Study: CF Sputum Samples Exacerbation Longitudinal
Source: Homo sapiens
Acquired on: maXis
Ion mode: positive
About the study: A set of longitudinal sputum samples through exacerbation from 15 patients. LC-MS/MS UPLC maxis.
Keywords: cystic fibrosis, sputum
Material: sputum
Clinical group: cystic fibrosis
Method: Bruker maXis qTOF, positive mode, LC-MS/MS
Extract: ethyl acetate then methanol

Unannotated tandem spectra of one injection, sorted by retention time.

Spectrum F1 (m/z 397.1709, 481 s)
123.1190 | 135; 147.1175 | 999; 148.1224 | 108; 161.1360 | 215; 184.0802 | 115; 189.1638 | 219; 210.9813 | 111; 239.2419 | 131; 240.9967 | 106; 251.0888 | 104; 262.0608 | 111; 266.2788 | 119; 282.1924 | 106; 283.1058 | 106; 295.1992 | 129; 296.2544 | 123; 297.9628 | 145; 313.2105 | 188; 319.2052 | 176; 321.2125 | 268; 322.2156 | 184; 331.2225 | 282; 338.1401 | 156; 339.2253 | 336; 343.1988 | 182; 347.1491 | 117; 356.1428 | 131; 356.2558 | 137; 356.8759 | 129; 365.1487 | 587; 365.6505 | 129; 365.6765 | 115; 365.7544 | 125; 395.3136 | 113

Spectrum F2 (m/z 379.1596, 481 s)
106.0741 | 77; 132.0923 | 82; 133.0869 | 78; 133.1053 | 62; 147.1184 | 999; 148.1228 | 272; 161.1329 | 83; 162.1300 | 67; 180.9533 | 75; 184.0775 | 63; 189.1710 | 126; 190.1619 | 53; 191.1705 | 62; 242.9191 | 93; 244.9271 | 64; 262.0620 | 66; 278.8790 | 81; 284.9304 | 53; 294.9063 | 62; 312.9109 | 120; 313.2254 | 78; 314.9155 | 52; 319.8954 | 67; 322.2812 | 59; 331.2135 | 52; 332.9266 | 81; 368.6719 | 64; 372.1652 | 52; 377.2620 | 52; 377.3161 | 53

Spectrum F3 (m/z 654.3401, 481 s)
135.0549 | 44; 147.1201 | 50; 226.9506 | 51; 242.9222 | 58; 297.2795 | 45; 311.1953 | 49; 337.0394 | 53; 339.2921 | 53; 358.4153 | 41; 360.8926 | 63; 366.1580 | 47; 402.8865 | 42; 405.7478 | 43; 419.8674 | 45; 422.8906 | 54; 449.3458 | 70; 467.1445 | 41; 470.1363 | 46; 481.2420 | 63; 499.2019 | 65; 522.7923 | 56; 525.1911 | 220; 526.1933 | 90; 527.3481 | 56; 528.3495 | 42; 532.8329 | 54; 560.0370 | 52; 581.2464 | 683; 582.2539 | 336; 589.7488 | 46; 635.5480 | 44; 637.3136 | 999; 638.3165 | 293; 639.3271 | 110; 640.3209 | 67; 641.9308 | 53

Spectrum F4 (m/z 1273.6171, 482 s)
226.9492 | 51; 362.9395 | 61; 419.2885 | 64; 487.2067 | 72; 547.1508 | 39; 581.2554 | 79; 581.3260 | 53; 582.2724 | 66; 635.5028 | 51; 637.0540 | 44; 637.2299 | 49; 637.3140 | 999; 638.3168 | 312; 639.1555 | 55; 639.3200 | 169; 640.3298 | 48; 642.4351 | 37; 642.6874 | 61; 658.3874 | 37; 659.2976 | 114; 660.2884 | 36; 782.5540 | 51; 783.5824 | 39; 794.5901 | 57; 795.2579 | 43; 808.5638 | 44; 832.6044 | 37; 843.5396 | 51; 930.5695 | 44; 935.5302 | 48; 977.7359 | 63; 1060.3994 | 50; 1193.9409 | 42; 1197.6642 | 58; 1203.0424 | 35; 1273.6339 | 87

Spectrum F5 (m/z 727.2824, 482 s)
111.1197 | 47; 147.1153 | 57; 149.1354 | 43; 173.0239 | 45; 184.0720 | 40; 204.1914 | 53; 289.3042 | 44; 337.2758 | 132; 338.2820 | 46; 339.2298 | 40; 339.2938 | 64; 340.2959 | 40; 345.1829 | 39; 351.2251 | 46; 386.1817 | 49; 388.2652 | 40; 393.3128 | 43; 478.3157 | 52; 492.3897 | 60; 504.3503 | 119; 509.6028 | 38; 566.8065 | 47; 569.5437 | 49; 587.5497 | 52; 588.5443 | 77; 588.5764 | 40; 590.4595 | 54; 649.1363 | 41; 659.2943 | 999; 660.2974 | 330; 661.3082 | 163; 674.7989 | 41; 677.2960 | 41; 679.3146 | 40; 683.4966 | 78; 727.2737 | 75

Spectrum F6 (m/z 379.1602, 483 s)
91.0565 | 174; 133.0961 | 193; 147.1179 | 999; 161.1281 | 133; 189.1697 | 168; 253.0557 | 218; 265.1434 | 152; 267.2930 | 139; 294.8969 | 149; 295.1900 | 139; 296.1893 | 130; 300.1551 | 130; 309.9011 | 126; 312.8792 | 123; 313.2047 | 177; 314.2007 | 142; 317.2136 | 168; 318.0009 | 199; 329.0150 | 164; 329.1739 | 139; 330.9383 | 183; 331.2135 | 136; 331.9192 | 180; 339.6992 | 243; 348.9610 | 126; 355.2048 | 139; 365.1495 | 126; 377.0649 | 120; 377.1924 | 133; 377.2813 | 164

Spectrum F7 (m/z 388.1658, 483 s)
91.0584 | 329; 104.0647 | 536; 147.1185 | 743; 149.0333 | 457; 161.1382 | 384; 166.0612 | 323; 176.9386 | 335; 180.9586 | 366; 189.0685 | 323; 217.0633 | 262; 232.9366 | 323; 254.9319 | 250; 259.1116 | 311; 263.1057 | 280; 272.9188 | 317; 273.8896 | 305; 275.1558 | 408; 280.2266 | 286; 283.2665 | 475; 286.9193 | 274; 293.8580 | 420; 313.1949 | 335; 313.2175 | 360; 330.2291 | 366; 331.1519 | 250; 331.2233 | 353; 333.1142 | 402; 343.2002 | 414; 345.2118 | 420; 346.2227 | 646; 348.2996 | 347; 355.2085 | 317; 360.2525 | 262; 363.2202 | 999; 369.2415 | 292; 374.7882 | 323

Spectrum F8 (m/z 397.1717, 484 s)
117.0737 | 238; 119.0827 | 279; 133.0984 | 309; 147.1144 | 294; 161.1382 | 269; 194.9311 | 375; 198.9669 | 284; 222.0173 | 249; 232.9396 | 355; 238.0398 | 289; 240.0276 | 360; 276.1603 | 284; 281.1536 | 259; 295.1984 | 664; 313.2074 | 497; 319.2088 | 284; 321.2122 | 999; 331.2154 | 482; 335.2279 | 259; 337.2094 | 238; 339.2192 | 705; 340.2232 | 233; 343.2002 | 320; 351.2251 | 416; 353.2570 | 279; 356.6503 | 274; 357.2371 | 639; 358.1628 | 274; 359.2635 | 304; 369.2606 | 218; 371.9157 | 254; 389.7882 | 274; 393.1708 | 259

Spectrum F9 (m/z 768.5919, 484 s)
146.9849 | 118; 164.0094 | 34; 184.0753 | 999; 185.0775 | 30; 186.0798 | 33; 226.9552 | 29; 264.1818 | 36; 277.1435 | 30; 321.2067 | 30; 331.3403 | 40; 339.2885 | 36; 362.9301 | 30; 422.9110 | 36; 504.3484 | 34; 563.8112 | 28; 564.5439 | 31; 567.6786 | 30; 578.5366 | 32; 581.5515 | 31; 625.5268 | 49; 627.5286 | 47; 629.4966 | 29; 636.7307 | 31; 659.2953 | 34; 660.7656 | 30; 707.5020 | 38; 709.4451 | 41; 709.5195 | 101; 709.5845 | 29; 710.5174 | 35; 727.4725 | 46; 728.4972 | 29; 730.2709 | 34; 765.5704 | 35; 766.5648 | 65; 768.5947 | 134

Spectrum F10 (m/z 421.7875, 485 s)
86.1008 | 242; 97.0978 | 297; 125.0022 | 230; 133.0984 | 217; 161.1307 | 226; 183.0663 | 226; 241.0461 | 226; 241.9771 | 238; 262.7572 | 251; 281.1135 | 268; 289.9206 | 242; 295.1962 | 385; 302.2137 | 259; 305.2416 | 247; 320.0876 | 284; 321.2127 | 606; 331.2141 | 435; 339.2221 | 999; 340.2336 | 313; 341.2489 | 251; 343.2260 | 263; 344.2037 | 230; 345.2162 | 372; 354.8748 | 217; 355.2133 | 234; 357.2365 | 635; 359.2899 | 280; 361.1067 | 268; 365.1507 | 326; 371.2328 | 293; 374.1451 | 280; 400.2822 | 255; 406.8549 | 230; 416.3149 | 238; 419.2755 | 251; 420.2692 | 272

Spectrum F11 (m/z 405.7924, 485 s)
104.1073 | 270; 120.0839 | 307; 123.0373 | 259; 133.9838 | 328; 179.9721 | 296; 181.0275 | 322; 184.0749 | 957; 188.9152 | 301; 200.9510 | 307; 211.1345 | 375; 213.0562 | 259; 222.0914 | 307; 240.0954 | 296; 264.2752 | 296; 293.1420 | 365; 295.2016 | 338; 310.9250 | 296; 313.2091 | 999; 314.2113 | 312; 319.1905 | 529; 321.2157 | 682; 325.2462 | 333; 332.2466 | 270; 335.2133 | 296; 337.2062 | 497; 338.2168 | 444; 339.2244 | 740; 346.2190 | 280; 349.2101 | 291; 355.2273 | 534; 357.2303 | 291; 358.2307 | 360; 385.2867 | 317; 385.7946 | 354; 403.1942 | 402; 405.7919 | 523

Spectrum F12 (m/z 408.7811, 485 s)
104.1061 | 371; 159.0482 | 289; 170.9932 | 273; 180.9613 | 268; 184.0712 | 584; 195.0645 | 306; 237.1165 | 262; 260.0382 | 295; 264.2697 | 311; 268.9616 | 279; 292.9063 | 257; 295.1934 | 813; 304.9183 | 431; 309.1623 | 279; 313.2082 | 999; 318.2246 | 262; 321.2187 | 355; 329.1305 | 328; 331.2185 | 579; 332.2248 | 371; 333.2486 | 279; 334.8659 | 628; 337.2053 | 497; 339.2280 | 672; 340.2357 | 311; 341.2489 | 497; 345.1164 | 344; 345.2162 | 306; 350.9081 | 328; 352.8868 | 382; 354.8795 | 284; 357.2381 | 639; 360.8987 | 268; 370.8341 | 268; 385.2945 | 273; 406.4240 | 491

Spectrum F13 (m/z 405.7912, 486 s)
95.0845 | 319; 97.1017 | 258; 98.1045 | 253; 98.9876 | 286; 111.1176 | 277; 125.1345 | 235; 184.0753 | 999; 186.0811 | 244; 200.9594 | 544; 205.0341 | 249; 237.1257 | 385; 264.2679 | 441; 268.2733 | 272; 270.6975 | 286; 274.1664 | 464; 295.2037 | 235; 305.2277 | 305; 313.2046 | 469; 319.1978 | 460; 324.8731 | 244; 331.2205 | 249; 338.2096 | 417; 339.2254 | 774; 340.2242 | 502; 341.2599 | 249; 342.1796 | 305; 343.1919 | 277; 344.1964 | 455; 352.8831 | 249; 364.9366 | 333; 366.8933 | 272; 385.3412 | 417; 387.3442 | 417; 403.7938 | 314

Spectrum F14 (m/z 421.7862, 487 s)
150.0141 | 175; 203.1065 | 182; 217.0399 | 189; 220.9345 | 223; 226.9462 | 182; 240.0368 | 178; 269.1672 | 197; 271.2512 | 267; 308.9104 | 382; 313.1998 | 364; 321.2136 | 357; 322.9496 | 219; 327.2233 | 238; 331.2171 | 487; 332.2229 | 271; 338.2125 | 219; 339.2249 | 999; 342.8500 | 215; 349.2176 | 200; 351.8706 | 215; 356.1469 | 193; 357.1805 | 189; 357.2320 | 364; 358.2376 | 208; 359.1617 | 186; 359.2273 | 238; 361.2041 | 200; 365.1510 | 297; 367.1984 | 200; 368.3013 | 234; 371.2481 | 230; 378.2716 | 189; 388.7909 | 238; 402.8705 | 275; 410.3388 | 264; 416.3068 | 182

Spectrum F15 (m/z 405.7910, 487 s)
75.0594 | 241; 101.0636 | 298; 104.1071 | 246; 169.1971 | 251; 184.0764 | 644; 193.0849 | 260; 200.9538 | 436; 241.1141 | 237; 248.0517 | 251; 276.1603 | 284; 284.1516 | 365; 295.2019 | 270; 302.8844 | 251; 314.2113 | 232; 319.1975 | 294; 325.8819 | 322; 331.2226 | 275; 337.2015 | 644; 339.2242 | 999; 341.2016 | 327; 343.1989 | 464; 343.2518 | 260; 344.1928 | 459; 349.2325 | 232; 357.2335 | 530; 361.1824 | 303; 361.2505 | 246; 369.3868 | 298; 376.2576 | 417; 378.7711 | 374; 378.9067 | 237; 385.2749 | 322; 385.3418 | 620; 387.2463 | 308; 389.2501 | 265; 394.8695 | 246

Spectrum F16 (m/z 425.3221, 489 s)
123.1168 | 387; 195.1257 | 303; 220.9315 | 432; 240.9195 | 451; 241.9218 | 361; 250.1216 | 432; 262.2509 | 348; 288.9218 | 696; 300.8934 | 322; 309.2078 | 348; 312.8757 | 284; 313.2068 | 851; 321.2107 | 316; 322.2077 | 335; 323.2419 | 612; 331.2124 | 290; 340.2276 | 380; 342.2643 | 329; 343.2628 | 335; 345.2199 | 322; 349.1799 | 380; 355.8878 | 290; 357.2309 | 316; 362.2460 | 406; 367.2213 | 406; 380.8836 | 367; 385.1812 | 464; 394.7943 | 316; 400.8996 | 400; 402.3115 | 367; 406.3052 | 335; 416.3129 | 393; 416.8145 | 471; 417.3063 | 367; 423.2344 | 367; 425.3197 | 999

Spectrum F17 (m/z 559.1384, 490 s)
104.9986 | 142; 184.0721 | 99; 220.9333 | 73; 239.1373 | 86; 287.6850 | 142; 288.9344 | 136; 301.0764 | 80; 301.2121 | 999; 302.2177 | 168; 303.2144 | 121; 305.2207 | 119; 313.2067 | 127; 321.2102 | 104; 330.8949 | 88; 331.2135 | 93; 335.1915 | 82; 338.8963 | 119; 339.2272 | 91; 339.2591 | 99; 343.1960 | 95; 370.8839 | 97; 372.2305 | 80; 412.2924 | 123; 454.1341 | 117; 469.1598 | 108; 478.3321 | 123; 480.4914 | 142; 491.3889 | 112; 495.3807 | 76; 501.1782 | 71; 504.3429 | 101; 515.3336 | 134; 516.4004 | 86; 523.3886 | 82; 555.8625 | 110; 559.1401 | 438

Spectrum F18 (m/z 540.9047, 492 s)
107.0849 | 116; 157.1414 | 145; 218.1790 | 124; 294.1242 | 122; 295.2071 | 173; 321.2143 | 373; 333.2522 | 139; 337.2075 | 198; 339.2239 | 659; 357.2356 | 329; 390.8656 | 114; 392.7818 | 287; 394.7825 | 120; 400.7920 | 126; 403.2781 | 133; 403.7978 | 126; 405.3831 | 135; 411.7591 | 145; 412.7862 | 118; 413.2813 | 129; 421.8046 | 141; 424.2751 | 114; 440.2921 | 126; 451.4903 | 124; 470.1561 | 126; 478.8655 | 126; 480.5009 | 120; 481.0237 | 120; 481.4865 | 135; 492.1922 | 122; 498.4951 | 164; 504.3491 | 999; 505.3547 | 266; 507.5047 | 249; 520.3925 | 116; 539.3671 | 120

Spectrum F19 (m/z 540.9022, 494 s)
121.0629 | 169; 278.9023 | 155; 290.1714 | 165; 307.1605 | 185; 321.2195 | 318; 323.2072 | 182; 336.8806 | 169; 339.2231 | 447; 386.7491 | 212; 391.7790 | 172; 397.1904 | 182; 407.2766 | 159; 412.7861 | 337; 413.2709 | 235; 420.7977 | 189; 421.7937 | 199; 422.2892 | 199; 426.3313 | 192; 436.7745 | 212; 438.8817 | 165; 451.4911 | 225; 458.2829 | 189; 473.1557 | 155; 473.1860 | 360; 478.3369 | 228; 480.4608 | 215; 480.5045 | 212; 489.5069 | 202; 490.3703 | 155; 498.4894 | 215; 500.1629 | 199; 504.3500 | 999; 505.3346 | 159; 507.5144 | 195; 508.7271 | 162; 539.3394 | 169

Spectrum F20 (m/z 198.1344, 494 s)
96.9351 | 255; 105.0353 | 220; 138.9516 | 323; 140.9607 | 343; 149.0114 | 269; 156.9618 | 720; 157.9633 | 220; 158.9677 | 250; 162.9649 | 230; 164.9603 | 73; 174.9711 | 999; 176.9814 | 358; 179.1747 | 157; 180.9479 | 304; 188.9781 | 196; 194.9931 | 245

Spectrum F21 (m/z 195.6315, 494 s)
103.0561 | 378; 115.0326 | 428; 116.9316 | 453; 123.0837 | 462; 135.0502 | 285; 138.9546 | 487; 142.9355 | 495; 151.0445 | 462; 156.9649 | 999; 157.0516 | 160; 158.9754 | 420; 167.0681 | 302; 174.9742 | 764

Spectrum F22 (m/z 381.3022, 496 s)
103.0217 | 579; 109.1044 | 315; 112.0280 | 864; 114.0252 | 428; 121.0323 | 646; 130.1575 | 466; 130.9990 | 308; 149.0125 | 856; 155.0304 | 398; 157.1040 | 398; 183.1364 | 376; 193.0351 | 360; 195.1201 | 518; 219.0529 | 421; 221.7950 | 330; 223.0504 | 999; 225.1121 | 323; 237.9385 | 533; 269.2325 | 315; 270.3145 | 315; 277.1866 | 511; 295.1899 | 488; 296.1996 | 315; 313.2173 | 308; 314.2219 | 458; 320.1446 | 406; 323.2296 | 330; 325.2283 | 398; 337.1985 | 413; 341.2371 | 466; 342.2349 | 360; 345.2347 | 346; 346.2412 | 300; 359.2405 | 346; 360.2676 | 548; 363.2489 | 323

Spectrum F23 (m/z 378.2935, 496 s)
95.0806 | 46; 109.1017 | 64; 111.1197 | 39; 112.0290 | 999; 112.9884 | 43; 113.0294 | 84; 114.0231 | 39; 121.0328 | 119; 131.0040 | 169; 149.0094 | 61; 155.0106 | 40; 167.0244 | 39; 183.2091 | 41; 208.1349 | 38; 222.9732 | 48; 223.0512 | 373; 224.0426 | 36; 224.1307 | 36; 226.1539 | 47; 245.1296 | 48; 245.1609 | 359; 246.1628 | 50; 247.1560 | 41; 254.1666 | 34; 267.2692 | 68; 312.9167 | 35; 315.9105 | 43; 323.2298 | 91; 329.9073 | 37; 332.2393 | 42; 341.2413 | 86; 341.3055 | 63; 342.2474 | 63; 359.2491 | 147; 359.3163 | 43; 360.2608 | 66

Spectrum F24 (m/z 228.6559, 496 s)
98.9757 | 317; 110.1045 | 462; 112.9968 | 269; 114.0911 | 333; 119.9901 | 183; 131.0032 | 999; 133.0157 | 301; 136.9767 | 247; 148.1188 | 113; 149.0116 | 290; 155.9710 | 306; 158.0783 | 365; 160.9715 | 354; 175.0456 | 392; 175.1535 | 269; 184.1007 | 370; 189.0602 | 274; 194.9061 | 231; 226.2182 | 91

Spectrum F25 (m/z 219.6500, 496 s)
82.9791 | 286; 98.9771 | 533; 102.9692 | 118; 109.1044 | 443; 112.9917 | 511; 131.0025 | 999; 131.0491 | 191; 131.9986 | 202; 132.0489 | 286; 134.9911 | 225; 135.9978 | 275; 137.0186 | 202; 148.1139 | 314; 149.0153 | 864; 153.0051 | 348; 172.9533 | 298; 174.0622 | 236; 186.0919 | 354; 199.0736 | 213

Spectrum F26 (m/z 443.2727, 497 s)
108.9964 | 92; 112.9989 | 108; 123.0417 | 138; 125.0010 | 138; 131.0035 | 106; 137.0233 | 106; 155.0279 | 140; 176.9968 | 92; 243.1332 | 110; 307.2023 | 106; 314.6948 | 140; 321.2132 | 136; 322.2097 | 100; 323.2272 | 551; 324.2300 | 124; 327.2413 | 96; 331.2027 | 114; 335.2279 | 102; 335.9461 | 106; 341.2399 | 999; 342.2441 | 170; 343.2452 | 142; 344.8650 | 94; 352.7074 | 94; 357.2407 | 94; 359.2483 | 875; 359.2867 | 140; 360.2527 | 208; 361.2769 | 92; 377.2650 | 108; 382.3106 | 102; 391.1293 | 96; 391.2869 | 104; 395.2532 | 94; 415.3003 | 96; 441.1945 | 130

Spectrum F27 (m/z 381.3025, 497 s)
112.0282 | 659; 113.0349 | 407; 131.0031 | 999; 133.0003 | 422; 134.9971 | 242; 184.0424 | 263; 184.0740 | 438; 219.0971 | 330; 223.0492 | 304; 228.0388 | 304; 228.9895 | 376; 232.9244 | 242; 234.9029 | 216; 248.1708 | 242; 249.0620 | 237; 259.1212 | 288; 269.1411 | 288; 273.1392 | 232; 283.1694 | 324; 292.9035 | 335; 295.1935 | 309; 313.2153 | 252; 314.8749 | 232; 321.2102 | 211; 322.2133 | 293; 323.2300 | 705; 324.2439 | 232; 328.2285 | 278; 329.2100 | 206; 341.2401 | 443; 342.2386 | 350; 347.2307 | 227; 357.2294 | 278; 360.2658 | 247; 362.2725 | 258; 367.1907 | 252

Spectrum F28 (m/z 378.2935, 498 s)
112.0280 | 414; 121.0388 | 481; 131.0035 | 377; 141.0454 | 437; 149.0101 | 444; 184.0748 | 355; 199.0596 | 437; 223.0521 | 363; 245.1171 | 311; 245.1617 | 999; 248.2492 | 437; 251.1298 | 363; 269.1019 | 296; 272.0121 | 340; 286.2791 | 377; 287.1182 | 377; 294.8892 | 259; 295.2105 | 377; 313.2032 | 274; 314.2043 | 303; 315.0621 | 296; 315.1858 | 355; 321.1995 | 392; 323.2274 | 429; 331.2256 | 340; 336.1833 | 311; 339.2173 | 496; 340.2422 | 259; 341.2375 | 851; 341.3181 | 311; 341.3481 | 318; 342.2570 | 259; 343.2444 | 333; 357.2407 | 311; 358.2420 | 274; 359.2542 | 703

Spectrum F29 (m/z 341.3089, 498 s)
109.1044 | 286; 110.9708 | 262; 121.1023 | 301; 131.0058 | 267; 148.9799 | 223; 153.0223 | 247; 207.1111 | 204; 238.1197 | 267; 249.1342 | 320; 251.1361 | 257; 259.1308 | 141; 265.1531 | 267; 279.2181 | 233; 301.1766 | 189; 321.2136 | 475; 321.2495 | 170; 323.2274 | 446; 324.3281 | 204; 339.2198 | 999

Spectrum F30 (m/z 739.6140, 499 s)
134.9971 | 50; 138.0549 | 51; 165.0114 | 56; 184.0753 | 999; 185.0811 | 66; 260.1281 | 51; 262.9282 | 51; 270.9628 | 68; 289.2906 | 57; 314.2819 | 55; 315.1893 | 54; 357.2444 | 72; 363.2011 | 46; 373.1564 | 69; 379.1934 | 48; 381.3018 | 391; 381.4367 | 54; 382.2962 | 47; 384.2521 | 46; 416.7861 | 50; 418.7997 | 52; 424.2217 | 68; 456.8185 | 57; 468.8710 | 52; 481.2726 | 70; 493.3894 | 67; 558.9073 | 52; 599.5119 | 61; 614.1519 | 65; 627.2416 | 51; 627.4659 | 55; 629.8162 | 50; 681.5018 | 50; 683.5046 | 78; 684.4877 | 51; 737.5603 | 51

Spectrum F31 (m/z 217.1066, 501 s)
98.9777 | 999; 112.9933 | 983; 116.0638 | 365; 131.0029 | 634; 132.0123 | 444; 140.9485 | 238; 148.1236 | 301; 149.0126 | 729; 201.1344 | 380

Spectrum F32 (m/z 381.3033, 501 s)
95.0864 | 355; 98.9777 | 143; 114.0210 | 143; 131.0040 | 999; 132.0077 | 123; 134.9941 | 342; 149.0159 | 206; 150.0141 | 166; 151.0176 | 149; 158.0008 | 123; 158.1909 | 166; 167.0218 | 176; 223.0535 | 176; 224.0533 | 126; 225.0583 | 146; 225.1121 | 159; 241.0554 | 136; 255.1257 | 226; 269.1444 | 136; 287.1249 | 199; 307.1814 | 149; 323.2344 | 236; 324.2273 | 332; 325.2382 | 156; 331.2280 | 156; 341.2423 | 687; 342.2504 | 339; 345.2273 | 156; 359.2476 | 302; 360.2502 | 289; 361.2542 | 136; 363.2439 | 193; 363.2732 | 143; 379.1198 | 146; 379.2554 | 169; 381.3046 | 159

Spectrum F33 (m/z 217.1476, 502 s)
95.0869 | 497; 98.9777 | 225; 100.9916 | 246; 112.9943 | 324; 119.0893 | 209; 131.0001 | 701; 147.0477 | 256; 149.0130 | 999; 167.0192 | 330; 191.9417 | 204

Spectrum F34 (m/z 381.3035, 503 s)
100.9976 | 532; 109.1003 | 616; 112.0306 | 885; 121.1023 | 305; 123.1168 | 281; 130.9996 | 730; 132.0100 | 317; 149.0141 | 449; 150.0165 | 389; 150.0579 | 311; 157.0017 | 431; 168.0238 | 323; 175.1246 | 359; 191.0246 | 365; 192.9577 | 257; 198.9108 | 341; 223.0515 | 700; 225.1151 | 377; 237.1088 | 287; 266.9027 | 371; 267.1141 | 275; 269.1019 | 425; 323.2305 | 730; 323.7441 | 275; 324.2335 | 341; 325.2498 | 293; 340.8115 | 281; 341.2398 | 616; 342.2484 | 999; 345.2495 | 359; 351.1691 | 275; 359.2107 | 269; 359.2419 | 598; 359.2771 | 562; 360.2537 | 801; 381.3089 | 520

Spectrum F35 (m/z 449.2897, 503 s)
104.1053 | 179; 121.0651 | 273; 133.1535 | 53; 137.0176 | 289; 175.0561 | 258; 182.0768 | 163; 228.1050 | 284; 236.0390 | 263; 239.0881 | 226; 279.2447 | 152; 280.2100 | 247; 299.1010 | 252; 303.1554 | 179; 327.2147 | 200; 329.2458 | 179; 330.2472 | 315; 332.2393 | 231; 337.2021 | 100; 345.2199 | 184; 346.2243 | 121; 360.9252 | 174; 363.2432 | 205; 368.8324 | 105; 377.1808 | 294; 381.3016 | 889; 382.2985 | 999; 383.4021 | 84; 384.6580 | 168; 400.2503 | 131; 401.2623 | 189; 421.1775 | 195; 446.2798 | 200; 447.2557 | 310; 447.2974 | 252

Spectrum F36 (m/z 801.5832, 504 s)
168.0677 | 25; 184.0753 | 807; 185.0793 | 128; 186.0790 | 57; 308.8999 | 25; 323.2307 | 53; 341.2455 | 96; 343.2574 | 25; 359.2509 | 90; 360.2558 | 28; 381.3004 | 37; 397.2661 | 75; 398.2711 | 36; 415.2778 | 165; 416.2778 | 46; 433.3002 | 46; 441.3055 | 30; 443.2067 | 25; 443.2725 | 999; 444.2761 | 322; 445.2748 | 59; 446.2736 | 40; 461.2831 | 152; 463.2831 | 42; 489.3220 | 33; 568.9122 | 28; 663.5251 | 112; 664.5259 | 44; 681.5341 | 75; 682.5574 | 54; 683.5465 | 47; 684.5480 | 24; 699.5398 | 26; 755.5720 | 43; 798.6436 | 69; 799.6441 | 78

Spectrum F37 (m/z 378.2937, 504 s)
95.0858 | 132; 109.1020 | 150; 112.0281 | 700; 123.1181 | 118; 131.0024 | 176; 137.1321 | 89; 149.0130 | 261; 167.0295 | 130; 175.0245 | 72; 209.0374 | 73; 210.2361 | 82; 223.0516 | 293; 226.1540 | 79; 236.1613 | 91; 245.0735 | 76; 245.1620 | 999; 246.1621 | 146; 247.1560 | 84; 248.1582 | 76; 254.1672 | 206; 267.2690 | 112; 285.2842 | 88; 305.1512 | 76; 323.2312 | 433; 324.2287 | 93; 331.2280 | 76; 333.2340 | 80; 341.2394 | 500; 341.3098 | 274; 342.2466 | 193; 342.3076 | 105; 345.0498 | 95; 353.2308 | 73; 359.2529 | 298; 360.2527 | 83; 378.2928 | 216

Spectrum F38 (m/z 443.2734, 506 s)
107.0891 | 166; 131.0035 | 189; 132.8391 | 157; 137.0207 | 201; 147.0839 | 132; 155.0379 | 179; 192.8941 | 154; 225.0314 | 145; 231.0118 | 151; 290.1273 | 245; 323.2263 | 490; 324.2242 | 173; 325.2283 | 182; 325.8711 | 210; 329.6832 | 185; 330.8876 | 148; 331.2823 | 166; 339.2189 | 135; 340.2309 | 129; 341.1459 | 182; 341.1864 | 160; 341.2368 | 999; 342.2408 | 157; 342.3048 | 145; 342.8500 | 195; 343.2149 | 270; 354.2303 | 154; 359.1654 | 176; 359.2526 | 581; 360.2465 | 138; 361.2467 | 154; 377.2718 | 214; 378.2677 | 129; 379.2399 | 195; 425.3374 | 129; 441.3622 | 195

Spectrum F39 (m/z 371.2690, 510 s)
97.1056 | 263; 128.1446 | 371; 162.9522 | 378; 163.1479 | 493; 165.0574 | 324; 184.0761 | 891; 221.0842 | 317; 239.2450 | 398; 240.0399 | 270; 243.1301 | 331; 247.2499 | 223; 248.1485 | 459; 253.1428 | 540; 258.0465 | 655; 261.1531 | 419; 264.2731 | 763; 290.9381 | 324; 320.9071 | 223; 330.2327 | 257; 341.9478 | 277; 362.2617 | 999; 362.3104 | 385; 362.7594 | 432; 362.9054 | 297; 363.2576 | 304; 369.2645 | 351; 369.4264 | 823; 371.2663 | 466

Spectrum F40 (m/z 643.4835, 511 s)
104.1073 | 77; 183.1013 | 82; 193.0905 | 53; 220.9422 | 59; 240.9380 | 102; 264.9360 | 66; 265.2503 | 48; 270.9759 | 45; 288.9252 | 69; 297.1526 | 87; 326.1729 | 69; 414.8543 | 56; 417.2372 | 58; 437.1947 | 22; 451.8341 | 64; 458.8582 | 62; 463.8168 | 32; 478.8264 | 38; 501.8423 | 64; 527.2156 | 48; 534.8746 | 59; 563.4238 | 55; 585.4841 | 53; 594.5627 | 49; 597.9207 | 105; 608.5226 | 66; 625.5332 | 49; 633.9685 | 30; 640.2427 | 74; 643.4834 | 999
